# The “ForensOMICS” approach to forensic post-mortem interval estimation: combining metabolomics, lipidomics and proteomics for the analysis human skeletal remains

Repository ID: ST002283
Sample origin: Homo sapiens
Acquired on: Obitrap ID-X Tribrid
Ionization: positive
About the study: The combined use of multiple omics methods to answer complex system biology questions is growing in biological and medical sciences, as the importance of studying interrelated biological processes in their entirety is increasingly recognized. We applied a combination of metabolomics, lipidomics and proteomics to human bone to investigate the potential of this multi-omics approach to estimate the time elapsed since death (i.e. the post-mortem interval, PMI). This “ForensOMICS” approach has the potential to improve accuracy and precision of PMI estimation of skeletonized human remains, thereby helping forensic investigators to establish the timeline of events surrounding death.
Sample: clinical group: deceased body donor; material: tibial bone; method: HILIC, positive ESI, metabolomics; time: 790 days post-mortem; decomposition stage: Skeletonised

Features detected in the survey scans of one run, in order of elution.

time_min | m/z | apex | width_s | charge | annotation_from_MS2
1.96 | 607.7616 | 4.6e5 | 6 | - |
1.96 | 539.7170 | 3.8e5 | 5 | - |
1.97 | 650.9657 | 5.2e5 | 6 | 2 |
1.97 | 628.9536 | 5.2e5 | 4 | - |
1.98 | 539.0479 | 8.1e5 | 5 | - |
1.98 | 568.3988 | 6.9e5 | 3 | - |
1.98 | 622.1033 | 5.5e5 | 3 | - |
1.98 | 309.2262 | 5.1e5 | 6 | - |
1.98 | 543.8983 | 3.7e5 | 5 | - |
1.99 | 681.4926 | 1.1e8 | 2 | 2 |
1.99 | 659.4796 | 8.7e7 | 3 | 2 |
1.99 | 703.5054 | 8.0e7 | 4 | 2 |
1.99 | 623.4510 | 5.8e7 | 2 | 2 |
1.99 | 645.4639 | 5.2e7 | 3 | 2 |
1.99 | 601.4378 | 4.1e7 | 4 | 2 |
1.99 | 777.5422 | 2.0e6 | 6 | - |
1.99 | 835.5837 | 1.6e6 | 6 | - |
1.99 | 799.5548 | 1.6e6 | 3 | 2 |
1.99 | 857.5966 | 1.6e6 | 3 | 2 |
1.99 | 607.4285 | 1.2e6 | 3 | - |
1.99 | 879.6102 | 1.1e6 | 2 | 2 |
1.99 | 592.7521 | 1.1e6 | 6 | - |
1.99 | 821.5680 | 1.1e6 | 4 | 2 |
1.99 | 553.7230 | 9.4e5 | 5 | 3 |
1.99 | 565.4091 | 8.7e5 | 4 | 2 |
1.99 | 901.6218 | 8.2e5 | 5 | - |
1.99 | 583.0741 | 6.9e5 | 4 | 3 |
1.99 | 696.0101 | 6.4e5 | 2 | - |
1.99 | 843.5804 | 6.0e5 | 5 | 2 |
1.99 | 636.7781 | 6.0e5 | 7 | - |
1.99 | 717.5183 | 5.9e5 | 5 | - |
1.99 | 923.6350 | 5.5e5 | 3 | - |
1.99 | 865.5955 | 5.2e5 | 2 | - |
1.99 | 598.0843 | 4.8e5 | 5 | - |
1.99 | 672.9793 | 4.7e5 | 4 | - |
1.99 | 581.4308 | 4.0e5 | 5 | - |
2.00 | 251.1845 | 1.4e6 | 5 | 1 |
2.00 | 587.4223 | 8.8e5 | 6 | 2 |
2.01 | 173.4621 | 1.9e6 | 8 | - |
2.01 | 636.9510 | 4.7e5 | 3 | - |
2.01 | 149.0229 | 3.8e5 | 2 | - |
2.01 | 658.9650 | 3.6e5 | 5 | - |
2.02 | 667.4770 | 2.8e7 | 5 | 2 |
2.02 | 326.3771 | 5.7e5 | 5 | - |
2.03 | 725.5185 | 4.8e7 | 5 | 2 |
2.03 | 609.4346 | 8.4e5 | 4 | 2 |
2.03 | 739.0172 | 4.4e5 | 3 | 2 |
2.03 | 717.0050 | 4.4e5 | 3 | - |
2.04 | 631.4483 | 7.6e5 | 5 | 2 |
2.05 | 747.5316 | 4.5e7 | 5 | 2 |
2.05 | 689.4897 | 2.7e7 | 5 | 2 |
2.05 | 783.5587 | 3.5e5 | 3 | 2 |
2.05 | 761.5463 | 3.5e5 | 4 | - |
2.06 | 769.5445 | 4.5e7 | 4 | 2 |
2.06 | 711.5031 | 3.4e7 | 4 | 2 |
2.06 | 653.4615 | 9.8e5 | 3 | 2 |
2.06 | 805.5712 | 4.2e5 | 3 | - |
2.06 | 519.0409 | 2.8e6 | 4 | 3 |
2.07 | 363.2191 | 4.7e5 | 3 | - |
2.08 | 533.7164 | 1.8e7 | 4 | 3 |
2.08 | 226.1794 | 2.4e6 | 3 | 1 | C13H24NO2+
2.08 | 244.1899 | 8.7e5 | 3 | 1 |
2.08 | 528.0418 | 6.9e5 | 3 | 3 |
2.09 | 755.5290 | 5.1e7 | 3 | 2 |
2.09 | 791.5574 | 5.0e7 | 4 | 2 |
2.09 | 813.5703 | 4.7e7 | 2 | 2 |
2.09 | 733.5161 | 4.3e7 | 4 | 2 |
2.09 | 548.3918 | 3.9e7 | 3 | 3 |
2.09 | 777.5421 | 3.5e7 | 3 | 2 |
2.09 | 563.0670 | 3.4e7 | 3 | 3 |
2.09 | 835.5835 | 3.4e7 | 3 | 2 |
2.09 | 524.3728 | 1.4e7 | 2 | 3 |
2.09 | 509.6973 | 2.4e6 | 3 | 3 |
2.09 | 771.5505 | 2.3e6 | 5 | - |
2.09 | 697.4875 | 1.5e6 | 3 | 2 |
2.09 | 719.5010 | 1.5e6 | 2 | 2 |
2.09 | 675.4744 | 9.0e5 | 4 | 2 |
2.09 | 557.7263 | 8.8e5 | 4 | - |
2.09 | 266.1719 | 7.8e5 | 3 | - |
2.09 | 542.7167 | 7.2e5 | 4 | 3 |
2.09 | 518.6961 | 4.8e5 | 3 | - |
2.09 | 453.3679 | 4.4e5 | 5 | - |
2.09 | 512.3779 | 3.8e5 | 2 | - |
2.09 | 300.2161 | 3.7e5 | 3 | - |
2.09 | 850.0969 | 3.6e5 | 2 | - |
2.10 | 742.0157 | 3.8e5 | 3 | - |
2.11 | 577.7423 | 1.6e7 | 5 | 3 |
2.11 | 799.5551 | 1.2e7 | 6 | 2 |
2.11 | 539.0481 | 1.1e7 | 5 | 3 |
2.12 | 857.5964 | 9.4e6 | 6 | 2 |
2.12 | 557.3910 | 4.5e5 | 3 | - |
2.12 | 237.1688 | 3.7e5 | 7 | - |
2.12 | 763.5269 | 3.4e5 | 4 | - |
2.13 | 553.7234 | 8.7e6 | 4 | 3 |
2.13 | 586.7427 | 5.0e5 | 5 | 3 |
2.13 | 572.0667 | 3.8e5 | 4 | 3 |
2.13 | 823.5740 | 3.7e5 | 4 | - |
2.14 | 548.0474 | 3.7e5 | 3 | - |
2.15 | 592.4178 | 1.2e7 | 5 | 3 |
2.16 | 607.0930 | 1.4e7 | 4 | 3 |
2.16 | 583.0738 | 1.1e7 | 3 | 3 |
2.16 | 568.3985 | 9.6e6 | 4 | 3 |
2.16 | 901.6224 | 8.7e6 | 4 | 2 |
2.16 | 879.6094 | 8.2e6 | 6 | 2 |
2.16 | 821.5681 | 7.8e6 | 5 | 2 |
2.16 | 212.1637 | 9.0e5 | 3 | - |
2.17 | 621.7683 | 1.4e7 | 3 | 3 |
2.17 | 597.7493 | 8.7e6 | 3 | 3 |
2.17 | 843.5805 | 8.6e6 | 4 | 2 |
2.17 | 636.4436 | 8.5e6 | 4 | 3 |
2.17 | 865.5935 | 8.3e6 | 3 | 2 |
2.17 | 923.6354 | 7.7e6 | 4 | 2 |
2.17 | 272.1847 | 2.5e6 | 3 | 1 | C14H26NO4+
2.17 | 243.1194 | 6.5e5 | 3 | - |
2.17 | 660.4828 | 5.4e5 | 3 | - |
2.17 | 807.5523 | 3.6e5 | 4 | 2 |
2.18 | 887.6066 | 5.6e6 | 3 | 2 |
2.18 | 294.1666 | 8.2e5 | 3 | - |
2.18 | 126.0544 | 5.7e5 | 4 | - | C6H8NO2+
2.18 | 330.2376 | 5.3e5 | 3 | - |
2.18 | 268.1745 | 4.8e5 | 3 | - |
2.18 | 198.1481 | 3.7e5 | 4 | - | C11H20NO2+
2.18 | 326.3771 | 7.8e6 | 3 | 1 |
2.18 | 945.6484 | 5.1e6 | 3 | 2 |
2.18 | 612.4247 | 3.8e6 | 7 | 3 |
2.18 | 909.6199 | 2.5e6 | 6 | 2 |
2.18 | 650.4970 | 4.7e5 | 2 | - |
2.18 | 363.2018 | 4.6e5 | 3 | - |
2.19 | 209.1376 | 7.2e5 | 3 | - |
2.19 | 130.1585 | 6.5e5 | 3 | - |
2.19 | 229.1175 | 3.9e5 | 4 | - | C10H17N2O4+
2.20 | 332.3302 | 9.0e5 | 4 | 1 |
2.22 | 298.3459 | 8.0e5 | 3 | 1 | C20H44N+
2.22 | 261.1225 | 3.5e5 | 4 | 1 |
2.23 | 304.2989 | 2.7e6 | 3 | 1 |
2.23 | 967.6620 | 2.0e6 | 7 | 2 |
2.23 | 613.4277 | 7.8e5 | 6 | - |
2.25 | 651.1193 | 5.0e6 | 7 | 3 |
2.25 | 665.7948 | 3.8e6 | 7 | 3 |
2.25 | 627.1002 | 3.7e6 | 5 | 3 |
2.25 | 931.6334 | 1.8e6 | 4 | 2 |
2.25 | 989.6753 | 1.5e6 | 7 | 2 |
2.25 | 126.0545 | 6.4e5 | 9 | - | C6H8NO2+
2.26 | 954.6496 | 6.4e5 | 7 | 1 |
2.26 | 642.7788 | 6.2e5 | 6 | - |
2.26 | 223.1532 | 4.5e5 | 5 | - |
2.27 | 642.4444 | 1.4e6 | 7 | - |
2.27 | 256.2990 | 4.7e5 | 3 | - | C17H38N [M]+
2.27 | 117.1018 | 4.5e5 | 3 | - |
2.30 | 130.1585 | 8.3e5 | 5 | - |
2.31 | 680.4702 | 2.7e6 | 6 | 3 |
2.31 | 656.4510 | 2.4e6 | 4 | 3 |
2.31 | 641.7757 | 2.3e6 | 7 | 3 |
2.31 | 695.1453 | 2.2e6 | 4 | 3 |
2.31 | 953.6469 | 1.2e6 | 7 | 2 |
2.31 | 975.6595 | 1.2e6 | 2 | 2 |
2.31 | 671.1264 | 1.2e6 | 5 | 3 |
2.31 | 710.4896 | 9.8e5 | 7 | - |
2.31 | 997.6728 | 6.3e5 | 5 | 2 |
2.31 | 672.1295 | 4.8e5 | 5 | - |
2.31 | 258.2783 | 3.9e5 | 3 | 1 |
2.32 | 114.0909 | 1.1e6 | 5 | 1 | C6H12NO+
2.32 | 709.8207 | 1.0e6 | 7 | - |
2.35 | 710.1551 | 1.3e6 | 7 | - |
2.35 | 671.7953 | 7.6e5 | 5 | - |
2.35 | 290.2469 | 5.3e5 | 3 | 1 | C19H32NO+
2.35 | 710.8237 | 3.7e5 | 7 | - |
2.39 | 126.0545 | 5.5e5 | 13 | - | C6H8NO2+
2.40 | 700.4768 | 1.4e6 | 2 | 3 |
2.40 | 637.4664 | 1.3e6 | 14 | - |
2.40 | 724.4962 | 1.3e6 | 2 | 3 |
2.40 | 685.8015 | 1.2e6 | 5 | 3 |
2.40 | 230.2471 | 1.1e6 | 3 | 1 |
2.40 | 739.1714 | 9.9e5 | 3 | 3 |
2.40 | 200.2366 | 9.6e5 | 3 | 1 |
2.40 | 615.9549 | 9.4e5 | 3 | - |
2.40 | 715.1524 | 8.5e5 | 4 | 3 |
2.40 | 214.2522 | 7.8e5 | 3 | 1 |
2.40 | 476.3056 | 5.5e5 | 10 | - |
2.40 | 388.2537 | 5.0e5 | 13 | 1 |
2.40 | 753.8466 | 4.7e5 | 4 | 3 |
2.40 | 592.4173 | 3.6e5 | 2 | - |
2.40 | 799.5549 | 3.5e5 | 4 | - |
2.48 | 296.1694 | 4.3e5 | 4 | - |
2.54 | 681.4922 | 1.3e6 | 14 | - |
2.54 | 549.4143 | 8.3e5 | 14 | - |
2.54 | 601.4377 | 7.8e5 | 10 | - |
2.54 | 571.9288 | 6.6e5 | 9 | - |
2.54 | 660.4829 | 5.3e5 | 3 | - |
2.54 | 748.5344 | 4.7e5 | 7 | 1 |
2.57 | 266.1378 | 5.8e5 | 4 | 1 | C14H20NO4+
2.60 | 198.1118 | 1.1e6 | 2 | - | C10H16NO3+
2.60 | 344.1809 | 8.2e5 | 3 | 1 |
2.60 | 835.5261 | 5.8e5 | 2 | 1 |
2.60 | 385.2074 | 5.5e5 | 3 | - |
2.60 | 840.5337 | 5.4e5 | 2 | 2 |
2.60 | 245.1123 | 5.0e5 | 3 | - |
2.60 | 821.5100 | 5.0e5 | 2 | 1 |
2.60 | 227.1383 | 5.0e5 | 3 | - |
2.60 | 271.1644 | 5.0e5 | 2 | - |
